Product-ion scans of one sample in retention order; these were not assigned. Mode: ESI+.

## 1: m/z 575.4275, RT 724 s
Mz 575.4255 Int 100 | Mz 573.5953 Int 11 | Mz 573.4841 Int 40 | Mz 573.4001 Int 22 | Mz 572.6675 Int 11 | Mz 572.5101 Int 24 | Mz 556.4346 Int 12 | Mz 545.3120 Int 12 | Mz 515.4890 Int 11 | Mz 474.8813 Int 12 | Mz 464.3153 Int 18 | Mz 463.2985 Int 44 | Mz 463.1676 Int 12 | Mz 441.2473 Int 11 | Mz 387.2989 Int 10 | Mz 351.1869 Int 13 | Mz 301.2224 Int 16 | Mz 272.8770 Int 11 | Mz 253.1732 Int 12 | Mz 227.2063 Int 15 | Mz 223.1080 Int 13 | Mz 221.0020 Int 14 | Mz 191.0683 Int 12 | Mz 189.1653 Int 16 | Mz 149.1333 Int 13 | Mz 123.1220 Int 12 | Mz 109.1053 Int 11 | Mz 97.1034 Int 12

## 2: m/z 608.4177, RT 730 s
Mz 608.4180 Int 100 | Mz 606.4527 Int 7 | Mz 605.5358 Int 7 | Mz 562.3023 Int 8 | Mz 498.7658 Int 8 | Mz 471.3751 Int 8 | Mz 471.3319 Int 7 | Mz 455.5291 Int 9 | Mz 429.4397 Int 10 | Mz 423.2379 Int 7 | Mz 379.1546 Int 9 | Mz 371.1540 Int 8 | Mz 366.7935 Int 8 | Mz 361.1581 Int 7 | Mz 355.0641 Int 8 | Mz 337.1300 Int 9 | Mz 336.9220 Int 9 | Mz 326.7902 Int 9 | Mz 283.3121 Int 8 | Mz 282.3148 Int 22 | Mz 270.3122 Int 9 | Mz 268.3028 Int 8 | Mz 253.1134 Int 11 | Mz 249.1380 Int 9 | Mz 247.1028 Int 8 | Mz 181.0882 Int 9 | Mz 120.0558 Int 9 | Mz 117.0948 Int 8

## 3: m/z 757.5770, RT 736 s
Mz 757.5766 Int 100 | Mz 755.4570 Int 19 | Mz 646.4513 Int 11 | Mz 645.4496 Int 15 | Mz 591.5073 Int 16 | Mz 588.7307 Int 10 | Mz 581.5803 Int 11 | Mz 527.2825 Int 16 | Mz 488.4501 Int 12 | Mz 431.2448 Int 13 | Mz 395.2223 Int 14 | Mz 371.1121 Int 13 | Mz 360.9769 Int 12 | Mz 303.1540 Int 10 | Mz 245.0381 Int 10 | Mz 241.0713 Int 12 | Mz 232.2009 Int 11 | Mz 231.0876 Int 11 | Mz 225.0477 Int 11 | Mz 221.1198 Int 10 | Mz 216.9219 Int 17 | Mz 184.0764 Int 37 | Mz 181.7970 Int 11 | Mz 162.9992 Int 13 | Mz 146.9836 Int 11 | Mz 133.0286 Int 10 | Mz 97.0853 Int 12 | Mz 87.0508 Int 12

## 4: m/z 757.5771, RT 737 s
Mz 757.5759 Int 100 | Mz 755.6235 Int 7 | Mz 755.4799 Int 10 | Mz 687.2020 Int 7 | Mz 645.4501 Int 10 | Mz 591.5266 Int 8 | Mz 589.7391 Int 8 | Mz 583.3986 Int 7 | Mz 563.3931 Int 7 | Mz 562.3130 Int 7 | Mz 550.4830 Int 8 | Mz 533.0679 Int 8 | Mz 515.3829 Int 7 | Mz 454.1816 Int 7 | Mz 437.2071 Int 7 | Mz 432.2294 Int 7 | Mz 357.2025 Int 8 | Mz 335.1328 Int 8 | Mz 311.2333 Int 7 | Mz 285.1785 Int 8 | Mz 261.0070 Int 10 | Mz 249.1470 Int 9 | Mz 194.1382 Int 8 | Mz 185.0788 Int 13 | Mz 184.0777 Int 19 | Mz 159.1494 Int 8 | Mz 148.0722 Int 8 | Mz 101.0655 Int 8

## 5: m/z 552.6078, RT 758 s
Mz 550.6871 Int 12 | Mz 550.6282 Int 100 | Mz 550.5220 Int 10 | Mz 550.0723 Int 10 | Mz 483.1950 Int 10 | Mz 464.5154 Int 13 | Mz 458.4321 Int 12 | Mz 441.4988 Int 9 | Mz 433.1640 Int 9 | Mz 385.1394 Int 10 | Mz 362.9362 Int 9 | Mz 349.2306 Int 11 | Mz 321.1588 Int 14 | Mz 300.0236 Int 10 | Mz 283.3326 Int 12 | Mz 282.3158 Int 39 | Mz 270.2472 Int 11 | Mz 268.3097 Int 11 | Mz 255.2275 Int 12 | Mz 254.2809 Int 22 | Mz 241.2728 Int 14 | Mz 235.1309 Int 9 | Mz 226.1802 Int 9 | Mz 213.0116 Int 12 | Mz 209.1044 Int 9 | Mz 187.1514 Int 10 | Mz 110.0794 Int 10 | Mz 107.0886 Int 9

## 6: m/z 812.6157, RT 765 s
Mz 812.6172 Int 100 | Mz 811.0429 Int 15 | Mz 810.5997 Int 31 | Mz 809.5682 Int 13 | Mz 808.6033 Int 13 | Mz 808.5521 Int 19 | Mz 751.5193 Int 27 | Mz 725.4764 Int 13 | Mz 723.3524 Int 16 | Mz 627.5428 Int 20 | Mz 625.5109 Int 35 | Mz 618.5719 Int 15 | Mz 563.2070 Int 13 | Mz 537.2830 Int 13 | Mz 531.4106 Int 14 | Mz 529.4557 Int 13 | Mz 483.1559 Int 16 | Mz 455.2061 Int 16 | Mz 364.8806 Int 17 | Mz 216.9193 Int 14 | Mz 191.1204 Int 15 | Mz 185.0749 Int 15 | Mz 184.0819 Int 13 | Mz 147.9882 Int 15 | Mz 146.9865 Int 48 | Mz 125.0060 Int 18 | Mz 109.0098 Int 14 | Mz 96.0914 Int 14

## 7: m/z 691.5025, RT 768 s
Mz 691.5065 Int 100 | Mz 689.5992 Int 11 | Mz 689.4913 Int 93 | Mz 677.5154 Int 10 | Mz 676.6724 Int 11 | Mz 646.4270 Int 11 | Mz 623.2833 Int 10 | Mz 580.4028 Int 11 | Mz 579.3849 Int 17 | Mz 579.3137 Int 13 | Mz 577.3535 Int 16 | Mz 555.2870 Int 11 | Mz 534.3897 Int 11 | Mz 527.2589 Int 12 | Mz 523.3384 Int 13 | Mz 470.3447 Int 13 | Mz 465.2481 Int 13 | Mz 414.2249 Int 10 | Mz 401.2643 Int 13 | Mz 361.1400 Int 11 | Mz 237.1080 Int 13 | Mz 225.0584 Int 11 | Mz 211.2060 Int 10 | Mz 175.0077 Int 11 | Mz 170.1275 Int 11 | Mz 167.0743 Int 13 | Mz 166.0915 Int 11 | Mz 115.0487 Int 13

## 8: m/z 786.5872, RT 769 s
Mz 786.5840 Int 65 | Mz 784.5717 Int 15 | Mz 731.5260 Int 9 | Mz 725.5093 Int 8 | Mz 610.5768 Int 14 | Mz 580.5492 Int 8 | Mz 560.4985 Int 9 | Mz 487.1900 Int 8 | Mz 482.3974 Int 10 | Mz 423.2226 Int 10 | Mz 371.7451 Int 9 | Mz 359.9250 Int 9 | Mz 311.3048 Int 8 | Mz 307.0860 Int 9 | Mz 282.2763 Int 13 | Mz 264.2732 Int 9 | Mz 249.0734 Int 10 | Mz 237.0745 Int 10 | Mz 232.0120 Int 8 | Mz 223.8554 Int 11 | Mz 208.8871 Int 8 | Mz 185.0793 Int 9 | Mz 184.0738 Int 100 | Mz 173.1536 Int 8 | Mz 166.0583 Int 10 | Mz 156.0200 Int 10 | Mz 152.8336 Int 8 | Mz 124.0935 Int 13

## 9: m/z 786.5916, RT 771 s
Mz 786.5933 Int 73 | Mz 784.5843 Int 12 | Mz 783.6134 Int 11 | Mz 782.5999 Int 11 | Mz 729.5330 Int 12 | Mz 678.5820 Int 12 | Mz 673.4498 Int 11 | Mz 627.0607 Int 11 | Mz 610.5670 Int 15 | Mz 560.4919 Int 19 | Mz 488.2578 Int 13 | Mz 471.2154 Int 11 | Mz 354.1844 Int 12 | Mz 345.1225 Int 11 | Mz 338.1527 Int 14 | Mz 279.0840 Int 11 | Mz 214.1559 Int 13 | Mz 199.8975 Int 15 | Mz 185.0794 Int 22 | Mz 184.0761 Int 100 | Mz 179.1061 Int 11 | Mz 173.1732 Int 12 | Mz 146.9895 Int 15 | Mz 126.0886 Int 15 | Mz 124.0890 Int 22 | Mz 123.1596 Int 17 | Mz 101.0344 Int 12 | Mz 89.0662 Int 13

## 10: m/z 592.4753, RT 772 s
Mz 592.4749 Int 100 | Mz 578.4514 Int 11 | Mz 576.5266 Int 11 | Mz 576.4412 Int 30 | Mz 563.4738 Int 10 | Mz 563.4304 Int 16 | Mz 535.2526 Int 9 | Mz 371.2216 Int 9 | Mz 331.2237 Int 10 | Mz 321.2498 Int 11 | Mz 313.2202 Int 10 | Mz 296.1333 Int 11 | Mz 295.1182 Int 11 | Mz 288.2065 Int 9 | Mz 283.3138 Int 9 | Mz 282.3168 Int 19 | Mz 273.1648 Int 12 | Mz 268.3042 Int 15 | Mz 254.1090 Int 10 | Mz 239.0437 Int 12 | Mz 230.0935 Int 10 | Mz 217.1595 Int 12 | Mz 175.1049 Int 10 | Mz 167.1228 Int 11 | Mz 149.1014 Int 11 | Mz 128.0860 Int 9 | Mz 123.0567 Int 11 | Mz 95.0932 Int 10

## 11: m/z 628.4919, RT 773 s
Mz 625.5687 Int 5 | Mz 583.5126 Int 4 | Mz 566.0703 Int 4 | Mz 564.3075 Int 5 | Mz 562.5108 Int 15 | Mz 561.6426 Int 5 | Mz 561.5071 Int 26 | Mz 560.5028 Int 100 | Mz 559.5341 Int 4 | Mz 544.5282 Int 4 | Mz 542.5215 Int 4 | Mz 489.7810 Int 5 | Mz 483.9518 Int 5 | Mz 464.4776 Int 4 | Mz 447.3436 Int 6 | Mz 428.3030 Int 4 | Mz 377.2961 Int 4 | Mz 344.0517 Int 4 | Mz 287.1248 Int 4 | Mz 265.2013 Int 4 | Mz 251.1961 Int 5 | Mz 233.0129 Int 4 | Mz 219.0668 Int 4 | Mz 218.1880 Int 4 | Mz 205.1580 Int 4 | Mz 188.1686 Int 4 | Mz 183.0638 Int 4 | Mz 107.9736 Int 4

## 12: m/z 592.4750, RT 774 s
Mz 592.4771 Int 100 | Mz 590.4030 Int 16 | Mz 578.4445 Int 24 | Mz 576.4447 Int 65 | Mz 574.4962 Int 18 | Mz 548.4083 Int 20 | Mz 542.5771 Int 15 | Mz 539.5959 Int 15 | Mz 538.5968 Int 21 | Mz 507.5675 Int 20 | Mz 488.4665 Int 15 | Mz 435.3792 Int 15 | Mz 373.1282 Int 16 | Mz 331.2605 Int 16 | Mz 323.1737 Int 17 | Mz 321.2290 Int 15 | Mz 282.3242 Int 27 | Mz 268.3020 Int 21 | Mz 254.2871 Int 33 | Mz 253.1281 Int 15 | Mz 242.2790 Int 17 | Mz 217.1420 Int 30 | Mz 216.1365 Int 16 | Mz 209.1490 Int 16 | Mz 202.1243 Int 42 | Mz 189.1242 Int 14 | Mz 183.0907 Int 15 | Mz 174.0967 Int 17

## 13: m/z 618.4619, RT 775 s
Mz 615.5383 Int 15 | Mz 615.5100 Int 13 | Mz 614.0908 Int 16 | Mz 604.4689 Int 12 | Mz 602.4570 Int 11 | Mz 577.4672 Int 12 | Mz 572.5052 Int 11 | Mz 571.5258 Int 12 | Mz 562.5156 Int 21 | Mz 561.5063 Int 73 | Mz 560.5026 Int 100 | Mz 555.2857 Int 12 | Mz 505.2538 Int 11 | Mz 497.2783 Int 13 | Mz 479.0046 Int 11 | Mz 389.3347 Int 16 | Mz 375.2658 Int 12 | Mz 311.2916 Int 11 | Mz 296.3420 Int 16 | Mz 265.1652 Int 14 | Mz 255.2336 Int 11 | Mz 231.1470 Int 14 | Mz 177.1124 Int 11 | Mz 175.1549 Int 14 | Mz 145.1090 Int 14 | Mz 133.1060 Int 12 | Mz 124.0886 Int 13 | Mz 80.9522 Int 14

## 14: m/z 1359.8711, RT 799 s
Mz 1293.3490 Int 11 | Mz 1282.5127 Int 5 | Mz 1211.9382 Int 5 | Mz 1085.3230 Int 6 | Mz 1002.9726 Int 8 | Mz 955.6980 Int 6 | Mz 929.9713 Int 6 | Mz 911.8862 Int 5 | Mz 868.7332 Int 5 | Mz 802.8527 Int 9 | Mz 692.6580 Int 5 | Mz 690.2524 Int 6 | Mz 670.6254 Int 7 | Mz 668.8477 Int 5 | Mz 656.6071 Int 5 | Mz 528.1979 Int 5 | Mz 368.2197 Int 7 | Mz 368.1503 Int 9 | Mz 367.1430 Int 21 | Mz 366.1413 Int 100 | Mz 279.1360 Int 7 | Mz 247.1159 Int 7 | Mz 205.0913 Int 5 | Mz 204.0939 Int 15 | Mz 203.8123 Int 6 | Mz 193.1159 Int 5 | Mz 186.0752 Int 5 | Mz 158.0442 Int 8

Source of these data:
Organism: Mus musculus
Acquired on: maXis
Study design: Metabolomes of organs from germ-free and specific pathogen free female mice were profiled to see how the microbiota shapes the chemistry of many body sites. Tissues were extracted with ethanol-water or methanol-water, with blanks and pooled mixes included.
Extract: ethanol-water (9:1)
Health: healthy
Genotype: germ free
Method: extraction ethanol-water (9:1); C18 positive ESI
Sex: female
Title: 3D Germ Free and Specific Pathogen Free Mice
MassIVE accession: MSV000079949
